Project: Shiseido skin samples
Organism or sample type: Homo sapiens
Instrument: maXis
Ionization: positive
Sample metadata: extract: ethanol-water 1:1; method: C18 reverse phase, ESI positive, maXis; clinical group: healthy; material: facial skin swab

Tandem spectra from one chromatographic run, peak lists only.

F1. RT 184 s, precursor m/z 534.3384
mzs = [88.0460,89.0609,103.0755,117.0949,133.0840,147.1002,235.1496,274.8570,283.1779,409.0418,415.2617,474.3927,517.3265,518.3304]
intensities = [7,27,43,15,19,21,8,9,15,8,10,8,100,34]

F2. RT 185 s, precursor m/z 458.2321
mzs = [89.0589,111.0444,145.0826,157.0826,167.0755,261.1311,285.1961,303.1365,325.0854,358.9998,378.6526,448.2436,455.2372,455.7328]
intensities = [51,63,59,93,94,71,61,53,51,66,54,51,54,100]

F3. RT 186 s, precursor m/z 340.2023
mzs = [89.0592,90.0608,102.0686,133.0845,173.0618,177.1109,178.1223,239.1504,245.0723,280.0563,283.1810,284.1759,309.1948,310.0887]
intensities = [60,17,14,95,13,100,13,17,13,12,16,22,16,14]

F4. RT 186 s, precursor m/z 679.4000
mzs = [133.0822,177.1147,201.1114,221.1495,229.0971,263.1472,276.0356,309.1896,351.1961,381.9343,456.3592,518.7485,566.7883,661.4014]
intensities = [60,100,66,77,58,66,65,94,56,54,56,54,66,61]

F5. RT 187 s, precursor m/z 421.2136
mzs = [133.0685,133.0856,167.0739,193.0475,212.0966,221.1143,233.0104,241.0339,307.1722,313.8012,317.1499,397.1969,410.7259,421.2187]
intensities = [19,44,21,18,17,27,18,18,19,21,20,19,18,100]

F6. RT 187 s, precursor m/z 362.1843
mzs = [89.0602,153.0133,209.0480,225.0650,227.0549,228.0559,245.0616,263.0796,264.8456,267.0904,299.9809,308.1195,334.3037,351.2119]
intensities = [35,33,30,27,100,30,31,93,32,44,35,30,39,27]

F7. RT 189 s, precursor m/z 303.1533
mzs = [157.0791,161.0122,173.0484,183.2077,202.9878,213.1418,227.0630,233.0733,267.1699,280.1335,285.2806,287.0357,301.1535,303.1556]
intensities = [17,12,8,11,12,11,13,12,9,13,14,9,9,100]

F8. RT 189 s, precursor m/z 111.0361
mzs = [74.9762,87.0011,88.0211,92.9837,97.0272,99.0102]
intensities = [27,26,100,26,46,42]

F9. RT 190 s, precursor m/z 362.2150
mzs = [80.0537,85.0825,89.0597,89.0878,131.0786,133.0865,134.1157,177.1122,184.1193,202.1103,277.0295,283.1854,306.9240,348.7975]
intensities = [19,14,39,14,14,100,19,47,18,13,13,18,13,19]

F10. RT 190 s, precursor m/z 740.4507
mzs = [133.0827,154.0714,221.1381,327.1933,376.3645,405.4768,473.8528,502.7009,547.7950,614.5164,617.2915,644.8017,723.4338,736.9710]
intensities = [53,41,43,35,39,60,57,39,47,38,37,44,100,44]

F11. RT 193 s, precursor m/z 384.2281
mzs = [89.0600,107.0748,117.0888,133.0853,134.0877,155.0945,164.1004,175.0964,177.1106,178.1131,221.1357,283.1749,327.1961,371.2303]
intensities = [82,7,7,100,15,7,6,8,78,7,24,27,8,8]

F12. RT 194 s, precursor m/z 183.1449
mzs = [95.0846,100.0748,131.9782,141.9586,142.9843,156.1385,157.1414,157.9790,159.9658,160.0715,162.0061,177.9775,183.1481]
intensities = [4,20,5,11,2,100,14,2,6,7,7,8,92]

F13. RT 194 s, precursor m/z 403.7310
mzs = [89.0562,121.0818,177.1105,210.1219,221.0878,221.1314,283.1757,334.8500,335.1565,361.8890,376.4276,383.4378,395.2291,402.1629]
intensities = [100,21,29,32,21,20,19,27,23,25,21,20,35,19]

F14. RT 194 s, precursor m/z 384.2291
mzs = [171.0227,177.1118,201.0745,205.0166,205.1305,222.0020,293.8642,311.2180,326.1940,336.2043,344.8708,346.9738,350.8621,356.8945]
intensities = [29,63,63,42,100,39,45,31,38,35,39,26,37,62]

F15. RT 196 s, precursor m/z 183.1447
mzs = [97.9683,100.0733,101.0766,124.9766,131.9758,141.9514,153.0527,156.1355,156.1841,157.1424,158.1455,159.9707,177.9819,183.1472]
intensities = [3,14,4,3,8,3,5,100,4,14,4,7,13,68]

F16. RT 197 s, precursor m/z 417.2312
mzs = [89.0616,133.0858,199.1238,210.1251,221.1349,232.1228,233.0749,254.1409,283.1676,303.0356,324.1954,328.1073,382.0797,397.4432]
intensities = [97,100,41,26,40,28,48,46,42,24,24,26,29,32]

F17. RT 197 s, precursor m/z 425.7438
mzs = [89.0588,102.0677,133.0838,166.0872,177.1104,219.0800,258.0227,284.1351,310.0888,311.0958,311.8717,320.6838,337.8597,417.7406]
intensities = [45,15,100,48,60,14,18,13,23,16,14,13,17,23]

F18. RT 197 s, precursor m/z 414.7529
mzs = [89.0605,118.0886,133.0851,177.1096,234.0821,242.0427,259.1697,278.1853,312.0252,324.8503,384.2466,398.9141,399.2138,407.2564]
intensities = [100,49,79,94,33,33,39,37,35,53,32,33,32,35]

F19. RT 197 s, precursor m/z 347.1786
mzs = [131.0480,177.1081,214.1797,217.1039,230.9254,233.0854,237.0620,261.1033,261.1654,310.1105,320.9053,325.0856,333.7982,345.1719]
intensities = [23,15,14,20,20,26,15,17,18,26,17,18,33,100]

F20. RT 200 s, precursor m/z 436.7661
mzs = [89.0595,107.0724,117.0915,131.0709,133.0862,135.0970,175.1214,177.1092,188.1022,190.1393,210.1172,265.1619,327.2176,377.6817]
intensities = [30,12,19,12,100,9,9,33,22,8,16,9,9,9]

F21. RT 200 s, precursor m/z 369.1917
mzs = [89.0605,103.0738,173.0923,177.1127,185.9374,188.0976,289.0731,314.1833,320.1751,331.8301,358.2259,366.1965,366.6805,367.1961]
intensities = [54,45,33,45,26,27,30,43,29,28,35,26,43,100]

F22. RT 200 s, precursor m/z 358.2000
mzs = [89.0599,103.0746,133.0837,147.0991,177.1096,178.1128,195.1104,199.1215,221.1352,222.1406,245.1193,269.8720,301.1625,340.8835]
intensities = [100,88,86,41,41,22,19,22,36,21,18,18,23,18]

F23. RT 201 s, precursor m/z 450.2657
mzs = [89.0598,107.0710,117.0924,131.0694,133.0854,155.0981,177.1114,178.1154,199.1248,221.1385,243.1504,265.1615,283.1742,327.1996]
intensities = [58,5,5,5,100,9,58,8,16,22,7,7,9,6]

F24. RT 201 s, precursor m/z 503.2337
mzs = [189.0440,207.0544,233.0694,251.0786,277.0951,303.1071,414.2026,436.2125,469.2455,469.7483,472.2636,480.2388,480.7388,481.2515]
intensities = [13,15,17,25,25,8,8,9,46,29,11,100,41,13]

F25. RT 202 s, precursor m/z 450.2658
mzs = [89.0595,89.0811,133.0852,134.0896,155.1009,175.0937,177.1105,221.1376,239.1535,240.1509,283.1718,327.1967,371.2317,435.2111]
intensities = [72,10,100,13,11,10,63,31,16,8,20,15,12,15]

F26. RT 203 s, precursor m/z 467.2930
mzs = [89.0605,133.0846,135.0918,177.1120,188.0958,221.1320,248.0967,254.1407,309.1832,368.3186,435.2118,450.2506,461.2671,464.8717]
intensities = [100,98,34,49,46,61,37,47,40,41,41,36,76,35]

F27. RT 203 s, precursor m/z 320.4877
mzs = [194.9067,205.0933,221.0578,228.1330,233.0697,240.1115,240.9375,251.0762,262.1234,266.9417,277.0112,285.0421,292.9240,299.1007]
intensities = [57,98,61,70,100,85,79,68,72,61,78,98,57,59]

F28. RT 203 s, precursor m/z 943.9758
mzs = [157.0836,175.0178,194.1082,436.6662,485.3070,489.3297,759.6776,821.7982,840.0287,845.4051,870.0999,876.8201,881.1309,940.9816]
intensities = [74,70,73,67,89,68,100,64,76,88,74,67,79,68]

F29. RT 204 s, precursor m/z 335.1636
mzs = [86.0187,89.0592,174.0771,189.0421,196.0785,207.0515,218.0980,233.0667,251.0798,259.0827,277.0898,321.1165,333.0603,335.1683]
intensities = [4,7,8,7,4,11,5,10,5,3,6,6,9,100]

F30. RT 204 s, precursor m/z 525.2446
mzs = [189.0420,225.0643,233.0659,251.0785,277.0967,458.2229,480.2336,491.2647,491.7685,494.2695,502.2527,502.7565,503.2521,504.2539]
intensities = [12,12,25,33,13,16,18,47,19,38,100,58,24,14]

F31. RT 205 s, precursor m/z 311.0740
mzs = [92.0502,108.0435,154.0567,156.0101,156.0762,173.0594,218.0226,230.0764,236.0356,245.1051,246.1094]
intensities = [4,21,4,76,100,9,17,6,7,16,5]

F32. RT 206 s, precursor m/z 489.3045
mzs = [87.0421,133.0851,189.0442,217.1219,218.0971,233.0724,238.1270,243.0681,320.1003,453.2147,459.8515,463.2593,487.2796,489.3058]
intensities = [20,100,26,24,28,21,27,20,22,22,35,27,20,28]

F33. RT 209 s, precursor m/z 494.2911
mzs = [89.0578,133.0843,134.1123,177.1123,214.0346,245.8725,301.9056,309.1885,327.2032,358.1369,370.1128,477.9036,479.2437,480.2297]
intensities = [27,100,33,61,25,37,36,27,47,40,26,31,28,27]

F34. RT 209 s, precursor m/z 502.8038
mzs = [89.0615,133.0840,177.1142,183.0708,202.1017,232.1325,292.9066,350.8820,352.8668,369.0714,371.3855,400.2770,408.8433,428.1451]
intensities = [38,100,42,35,34,42,31,29,37,33,36,32,32,35]

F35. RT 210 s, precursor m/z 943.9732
mzs = [273.0316,277.0923,435.9123,486.7072,540.3476,550.9756,627.7222,657.9949,789.7300,828.3914,831.0774,858.6120,907.9555,931.8123]
intensities = [75,67,94,80,41,48,36,51,56,52,100,38,67,38]

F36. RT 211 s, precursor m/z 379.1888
mzs = [89.0587,133.0849,177.1106,189.0442,196.0839,207.0509,233.0697,240.1099,251.0738,277.0940,278.0971,284.1347,303.1072,365.1479]
intensities = [39,61,43,63,41,39,95,32,39,100,32,28,30,28]

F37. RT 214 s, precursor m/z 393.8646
mzs = [89.0596,133.0851,137.0634,146.0904,166.0894,177.1094,207.0535,218.0999,233.0658,262.1260,271.1230,277.0904,283.1741,293.1349]
intensities = [73,100,20,20,22,45,21,21,44,21,18,24,23,16]

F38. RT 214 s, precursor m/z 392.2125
mzs = [89.0589,133.0853,155.1004,157.0891,164.1029,177.1104,189.0457,218.0993,221.1341,233.0669,254.1413,262.1243,283.1718,284.1418]
intensities = [92,100,12,11,11,42,13,11,13,16,15,11,18,11]

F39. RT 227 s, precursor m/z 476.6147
mzs = [89.0594,90.0629,117.0898,131.0720,133.0845,155.0982,177.1094,199.1255,221.1340,239.1462,283.1738,309.1871,327.1997,353.2179]
intensities = [25,8,8,6,100,13,29,6,14,6,9,11,8,7]

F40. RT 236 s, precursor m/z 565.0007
mzs = [87.0419,89.0556,102.0663,117.0891,133.0867,168.1042,177.1120,283.1720,327.2092,385.2025,415.2643,505.6915,538.7901,548.9525]
intensities = [23,20,17,23,100,28,45,17,14,16,14,18,17,15]

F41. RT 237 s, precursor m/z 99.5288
mzs = [97.0265,97.2875,99.5320]
intensities = [100,5,89]

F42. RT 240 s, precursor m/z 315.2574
mzs = [137.1290,155.1386,212.1988,213.2027,251.9086,297.2828]
intensities = [1,1,100,13,1,1]

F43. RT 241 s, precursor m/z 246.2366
mzs = [106.0864,228.2288,228.9601,246.2406]
intensities = [3,9,4,100]

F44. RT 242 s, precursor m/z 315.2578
mzs = [105.0320,185.0969,203.9114,212.1982,213.2091,267.1960,271.9196,275.1331,288.9368,289.8801,291.0067,304.9076,305.9363,315.2615]
intensities = [11,9,9,100,24,15,9,13,15,10,9,14,11,31]

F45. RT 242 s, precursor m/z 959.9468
mzs = [183.0587,207.0678,393.8817,417.1495,535.1697,577.5458,751.4004,769.8251,809.7896,836.3369,881.2614,893.5040,897.6417,957.9885]
intensities = [81,60,53,53,82,88,65,55,86,100,89,55,72,64]

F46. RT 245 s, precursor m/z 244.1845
mzs = [93.0704,97.0989,127.0734,138.1197,139.1266,163.1477,175.0091,181.1610,198.1901,219.0076,226.1782,226.2581,227.1846,244.1869]
intensities = [6,6,5,5,5,6,5,6,6,5,100,4,23,6]

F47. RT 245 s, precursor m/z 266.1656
mzs = [198.9159,205.0727,212.9146,231.1312,238.0672,266.1688]
intensities = [9,2,9,10,11,100]

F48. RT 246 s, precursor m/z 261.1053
mzs = [177.1421,183.0149,189.0415,204.9158,216.9076,235.0457,250.9671,252.0809]
intensities = [79,87,100,83,64,42,82,82]

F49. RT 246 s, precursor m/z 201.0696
mzs = [95.0820,154.1161,178.9745,201.0714]
intensities = [15,10,21,100]

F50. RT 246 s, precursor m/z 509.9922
mzs = [89.0582,133.0856,177.1131,202.9888,251.0769,277.0931,319.9418,456.1244,464.2978,481.9095,500.4416,507.4917,508.0014,509.9884]
intensities = [45,81,32,26,30,35,29,28,34,28,28,100,55,27]

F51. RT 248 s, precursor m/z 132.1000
mzs = [113.9627]
intensities = [100]

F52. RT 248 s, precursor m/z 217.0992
mzs = [157.0836,158.9959,170.9614,174.9703,198.9584,199.9991,215.0695,217.1027]
intensities = [2,7,8,16,10,9,6,100]

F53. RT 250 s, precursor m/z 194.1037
mzs = [135.1183,174.9835,175.9689,176.9341,176.9778,177.0261,178.9508]
intensities = [43,38,9,23,100,46,55]

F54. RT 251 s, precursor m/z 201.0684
mzs = [115.9762,149.1308,155.9196,164.9306,183.0246,184.0960,196.9792]
intensities = [47,87,100,56,91,42,45]

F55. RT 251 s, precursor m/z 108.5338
mzs = [77.5178,97.5153,98.5116]
intensities = [27,62,100]

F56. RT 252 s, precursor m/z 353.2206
mzs = [99.0443,202.1004,217.1818,228.1246,251.1452,271.0495,273.0576,297.2693,298.1567,301.0940,308.9298,312.8796,351.2102,351.2597]
intensities = [87,53,53,74,55,61,77,51,47,47,82,100,91,58]

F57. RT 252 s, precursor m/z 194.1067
mzs = [135.0463,140.9575,174.9696,176.9796,177.9245,178.9868]
intensities = [13,44,37,100,24,15]

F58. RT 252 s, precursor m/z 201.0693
mzs = [162.9581,177.0077,182.0673,182.9823]
intensities = [100,45,58,88]

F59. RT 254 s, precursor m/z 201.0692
mzs = [95.0782,109.0995,110.0325,127.1078,127.1256,138.1247,145.1152,154.1181,162.1105,165.1347,174.0843,183.1502,188.9696,201.0711]
intensities = [3,4,3,7,4,9,5,3,5,11,4,4,3,100]

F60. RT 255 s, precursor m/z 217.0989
mzs = [151.9387,157.0854,192.9623]
intensities = [79,82,100]

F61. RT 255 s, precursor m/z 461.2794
mzs = [89.0654,103.0731,151.0833,202.1224,221.1427,240.8493,244.0939,277.0969,282.1687,308.9051,331.8213,363.1987,418.9125,458.9190]
intensities = [26,100,31,30,39,28,52,31,34,31,31,33,27,37]

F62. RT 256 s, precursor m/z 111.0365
mzs = [88.0206,97.0286]
intensities = [74,100]

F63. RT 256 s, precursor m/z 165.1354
mzs = [93.0670,111.1163,112.1163,112.9881,118.0344,138.1262]
intensities = [42,67,23,20,19,100]

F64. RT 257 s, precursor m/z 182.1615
mzs = [111.1151,117.9591,121.1012,138.1263,141.9553,159.9680,161.0578,163.0930,164.0087,165.1390,182.1645]
intensities = [3,16,26,45,9,98,13,18,8,100,32]

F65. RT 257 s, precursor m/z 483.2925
mzs = [103.0734,117.0909,212.0589,245.1402,283.8489,321.0525,324.8069,359.3622,397.8798,402.0457,408.8918,428.8372,446.8715,464.8801]
intensities = [84,90,77,61,64,75,58,82,80,59,62,71,100,68]

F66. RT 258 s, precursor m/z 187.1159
mzs = [127.0694,129.0761,150.0041,169.0687,187.1185]
intensities = [9,5,3,7,100]

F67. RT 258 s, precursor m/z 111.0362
mzs = [87.0044,88.0229,97.0301,108.0159]
intensities = [100,70,85,56]

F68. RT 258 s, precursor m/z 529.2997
mzs = [89.0605,104.0814,133.0832,147.0951,171.0452,202.1243,213.1077,311.2083,369.3148,421.2397,507.4892,513.4937,526.3035,526.8050]
intensities = [47,66,64,70,46,51,55,53,53,63,100,47,52,64]

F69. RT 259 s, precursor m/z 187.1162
mzs = [84.9592,134.0672,152.9528,152.9747,163.9875,166.0494,187.1193]
intensities = [15,11,11,11,10,13,100]

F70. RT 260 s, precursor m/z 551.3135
mzs = [103.0753,104.0741,131.1075,133.0923,147.1002,195.1104,232.0648,240.1043,359.2080,368.9182,441.8313,518.2735,531.1281,548.8449]
intensities = [100,24,29,28,50,25,25,25,25,23,35,28,26,86]

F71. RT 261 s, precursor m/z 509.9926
mzs = [89.0596,133.0625,179.1246,191.0719,291.1736,315.1775,428.8399,448.7416,478.9437,484.7560,493.2643,498.4814,507.2979,507.4964]
intensities = [25,25,25,28,26,27,26,24,31,24,27,42,37,100]

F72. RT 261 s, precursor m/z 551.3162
mzs = [103.0732,147.0997,161.1198,221.1344,251.1737,320.9133,370.2248,381.2520,425.2130,465.8192,494.8028,548.3057,548.8342,549.3275]
intensities = [53,71,100,64,60,52,53,51,54,51,54,74,68,59]

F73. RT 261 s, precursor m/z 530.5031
mzs = [208.0015,219.1163,221.1434,358.9084,385.2766,396.8640,451.6546,452.0309,454.7346,465.8150,476.2867,512.9459,513.0151,516.9974]
intensities = [94,78,81,80,60,73,100,100,67,82,61,76,58,58]

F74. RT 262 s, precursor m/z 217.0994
mzs = [157.0857,174.9742,190.1008,199.1815,201.0815,213.0023,215.0186]
intensities = [100,19,29,9,19,35,22]

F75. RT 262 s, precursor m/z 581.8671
mzs = [103.0730,117.0926,123.0742,133.0840,147.1004,158.0899,161.1163,195.1187,261.1480,353.2013,437.8471,570.0021,579.6238,580.3431]
intensities = [43,42,32,100,31,66,27,29,32,41,27,30,29,39]

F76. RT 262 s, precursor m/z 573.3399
mzs = [95.0833,99.0559,99.0812,103.0732,105.0358,117.0901,196.0805,357.6641,400.9036,418.1409,469.8235,522.8508,567.3014,573.3376]
intensities = [15,24,16,16,18,27,18,15,15,17,18,15,19,100]

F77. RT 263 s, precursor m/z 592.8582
mzs = [103.0751,117.0902,135.0023,180.1028,232.9338,290.1700,459.2727,502.2894,523.7591,533.2667,533.3802,590.3890,590.8999,592.8649]
intensities = [80,100,32,35,34,34,32,35,38,37,41,52,49,92]

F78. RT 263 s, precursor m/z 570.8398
mzs = [89.0584,103.0773,225.1455,233.0682,303.1301,414.8944,429.3382,436.8360,458.1743,486.8020,496.3892,531.8259,546.8532,569.3353]
intensities = [59,100,53,53,67,52,53,61,74,54,69,52,54,63]

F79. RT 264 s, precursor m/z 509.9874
mzs = [117.0887,163.0211,217.1207,248.9453,250.9262,321.8887,327.1459,349.0009,358.8827,360.4034,423.7972,436.2407,480.4871,507.4973]
intensities = [32,27,26,26,29,29,28,42,26,31,36,36,41,100]

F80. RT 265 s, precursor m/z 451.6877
mzs = [170.9975,186.9862,213.0051,232.9924,235.1658,275.0161,311.0282,431.1779,431.6866,440.1859,440.6847,441.1894,449.2386,449.2585]
intensities = [10,9,6,6,9,7,10,13,11,100,27,14,6,5]

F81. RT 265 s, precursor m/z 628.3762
mzs = [103.0767,135.0950,147.0988,161.1147,191.1283,224.1265,291.1012,367.2302,530.3565,575.0077,587.8889,606.0880,624.8230,625.2733]
intensities = [100,31,76,49,51,46,32,35,34,32,30,31,30,31]

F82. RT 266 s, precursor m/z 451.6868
mzs = [158.9981,175.1464,202.1648,232.9963,275.0056,349.0088,367.0225,391.0124,407.3251,431.1855,440.1878,440.6850,441.1884,449.2555]
intensities = [15,19,12,17,17,13,22,13,21,26,100,53,25,23]

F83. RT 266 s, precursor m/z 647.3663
mzs = [118.0955,175.1431,285.2216,319.1906,350.4058,369.2380,407.3288,408.2336,453.3342,454.3401,471.3485,561.7809,576.1660,647.3732]
intensities = [12,15,13,18,11,11,13,10,100,25,11,14,11,16]

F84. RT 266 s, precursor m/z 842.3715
mzs = [189.1638,244.0582,274.9961,375.0528,453.3386,454.3338,471.3505,493.3315,511.3407,610.2352,644.3151,648.3694,669.3622,670.3633]
intensities = [9,9,12,15,100,24,37,36,28,10,13,14,45,9]

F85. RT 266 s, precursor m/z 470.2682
mzs = [89.0619,103.0734,147.1053,157.0972,177.1163,285.1325,305.6772,312.2587,321.3920,324.2562,366.0175,428.3018,467.2751,470.2750]
intensities = [21,22,17,13,18,11,14,11,13,11,14,12,15,100]

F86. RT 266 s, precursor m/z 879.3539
mzs = [164.0867,205.1495,348.9946,625.2952,639.3238,644.6777,651.7291,685.3322,712.6921,842.2565,861.3437,861.3900,862.3515,875.5684]
intensities = [53,61,49,51,67,50,51,67,53,53,100,58,71,53]

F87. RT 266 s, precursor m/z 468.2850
mzs = [87.0436,103.0695,117.0873,127.0793,133.0836,147.1021,195.1143,205.1461,244.8977,246.8568,253.1549,275.1638,357.2253,468.2845]
intensities = [44,61,45,43,100,91,41,65,47,47,42,47,47,47]

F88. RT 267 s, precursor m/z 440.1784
mzs = [123.1206,153.8441,186.9916,262.9950,265.1512,306.0161,359.2526,382.2705,382.9135,387.1224,424.9430,427.0672,431.1619,431.6783]
intensities = [51,45,68,52,54,41,44,46,58,50,49,43,48,100]

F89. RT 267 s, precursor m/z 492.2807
mzs = [89.0553,103.0751,117.0893,142.1264,161.1142,202.1190,366.8701,377.2210,407.2250,421.2374,429.8470,442.1505,489.2831,490.2890]
intensities = [24,100,33,24,54,21,22,23,22,21,23,26,52,24]

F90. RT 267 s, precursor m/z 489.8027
mzs = [89.0610,103.0745,117.0908,147.1005,177.1070,191.1250,246.1417,251.0746,253.1579,325.2203,377.1408,405.1679,428.8544,489.8050]
intensities = [36,100,41,60,42,29,35,27,25,23,24,22,26,82]

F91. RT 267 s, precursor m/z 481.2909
mzs = [103.0758,117.0884,133.0839,147.0993,158.0858,177.1145,193.1071,195.0953,216.1376,300.2051,316.2754,410.8297,461.2764,464.8717]
intensities = [100,88,54,58,36,33,30,31,28,27,26,27,33,29]
